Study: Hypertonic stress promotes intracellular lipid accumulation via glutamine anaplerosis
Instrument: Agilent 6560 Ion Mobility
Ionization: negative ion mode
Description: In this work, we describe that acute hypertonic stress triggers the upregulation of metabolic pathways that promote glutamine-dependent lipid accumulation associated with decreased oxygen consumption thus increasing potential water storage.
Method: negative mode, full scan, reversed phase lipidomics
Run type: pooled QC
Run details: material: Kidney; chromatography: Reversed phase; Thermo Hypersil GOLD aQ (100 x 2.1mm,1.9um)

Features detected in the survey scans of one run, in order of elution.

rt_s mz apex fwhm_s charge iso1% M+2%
699 343.0049 9.7e3 61 - - -
699 567.0254 9.6e3 65 - - -
699 743.0419 9.3e3 51 - - -
699 815.0483 8.7e3 65 - - -
699 849.0511 8.2e3 65 - - -
699 889.0548 7.9e3 57 - - -
699 899.0550 7.8e3 65 - - -
700 726.5295 1.6e4 8 - - -
700 192.9905 1.2e4 48 - - -
700 395.0102 1.1e4 64 - - -
700 637.0333 1.1e4 67 - - -
700 577.0270 1.0e4 67 - - -
700 593.0289 1.0e4 66 - - -
700 525.0220 9.9e3 66 - - -
700 703.0396 9.8e3 66 - - -
700 777.0445 9.5e3 60 - - -
700 739.0416 9.3e3 61 - - -
700 835.0501 9.2e3 66 - - -
700 715.5099 8.6e3 21 - - -
700 829.0518 8.2e3 38 - - -
701 621.5770 1.4e4 40 - - -
701 383.0105 1.3e4 64 - - -
701 331.0013 1.3e4 53 - - -
701 299.0004 1.2e4 56 - - -
701 513.0211 1.1e4 65 - - -
701 629.0304 1.1e4 49 - - -
701 477.0193 1.1e4 66 - - -
701 495.0202 1.1e4 66 - - -
701 741.0401 9.9e3 48 - - -
701 655.0349 9.8e3 66 - - -
701 669.0355 9.4e3 66 - - -
701 823.0495 8.9e3 67 - - -
701 713.0387 8.9e3 62 - - -
701 893.0558 8.2e3 68 - - -
702 619.5656 2.0e4 31 1 41 -
702 623.5617 1.8e4 49 1 48 -
702 559.0267 1.1e4 66 - - -
702 493.0202 1.1e4 65 - - -
702 867.5392 1.1e4 25 - - -
702 264.9954 1.0e4 20 - - -
702 289.0073 1.0e4 52 - - -
702 691.0368 1.0e4 66 - - -
702 689.0373 1.0e4 66 - - -
702 403.0120 9.8e3 47 - - -
702 671.0373 9.7e3 66 - - -
702 521.0217 9.6e3 64 - - -
702 900.5745 8.1e3 5 - - -
703 551.5317 1.3e4 27 - - -
703 505.0186 1.2e4 64 - - -
703 721.5458 1.1e4 5 - - -
703 613.0278 1.1e4 65 - - -
703 595.0266 1.0e4 66 - - -
703 425.0129 1.0e4 58 - - -
703 683.0366 9.7e3 67 - - -
703 749.0438 9.5e3 44 - - -
703 1449.0250 8.6e3 5 1 90 -
703 897.0555 7.8e3 67 - - -
704 1492.0127 1.9e4 8 1 93 46
704 341.0048 1.5e4 64 - - -
704 481.0155 1.1e4 66 - - -
704 1501.0508 1.1e4 14 1 86 -
704 303.0024 1.0e4 41 - - -
704 653.0347 9.2e3 62 - - -
704 817.0488 8.7e3 67 - - -
705 497.0206 1.3e4 65 - - -
705 317.0030 1.2e4 64 - - -
705 419.0129 1.1e4 66 - - -
705 551.0258 1.1e4 67 - - -
705 609.0307 1.0e4 65 - - -
705 397.0120 1.0e4 51 - - -
705 297.0016 1.0e4 33 - - -
705 503.0200 1.0e4 65 - - -
705 589.0285 9.9e3 66 - - -
705 621.0323 9.4e3 66 - - -
705 603.0296 9.3e3 44 - - -
705 885.0534 9.3e3 39 - - -
705 761.0431 8.9e3 65 - - -
705 903.0559 7.7e3 65 - - -
706 563.4690 1.9e4 7 - - -
706 893.5534 1.8e4 9 1 59 -
706 351.0065 1.4e4 65 - - -
706 455.0156 1.4e4 51 - - -
706 373.0095 1.3e4 66 - - -
706 301.0037 1.1e4 36 - - -
706 569.0263 1.1e4 67 - - -
706 365.0105 1.1e4 66 - - -
706 353.0072 1.0e4 49 - - -
706 230.9875 1.0e4 46 - - -
706 627.0304 1.0e4 66 - - -
706 501.0202 1.0e4 65 - - -
706 639.0343 1.0e4 66 - - -
706 485.0174 9.8e3 64 - - -
706 635.0334 9.4e3 63 - - -
706 733.0410 9.1e3 68 - - -
706 853.6759 8.9e3 6 - - -
706 805.0469 8.7e3 65 - - -
706 793.0465 8.7e3 64 - - -
706 813.0485 8.3e3 68 - - -
706 863.0547 7.9e3 15 - - -
707 792.5321 1.2e4 20 - - -
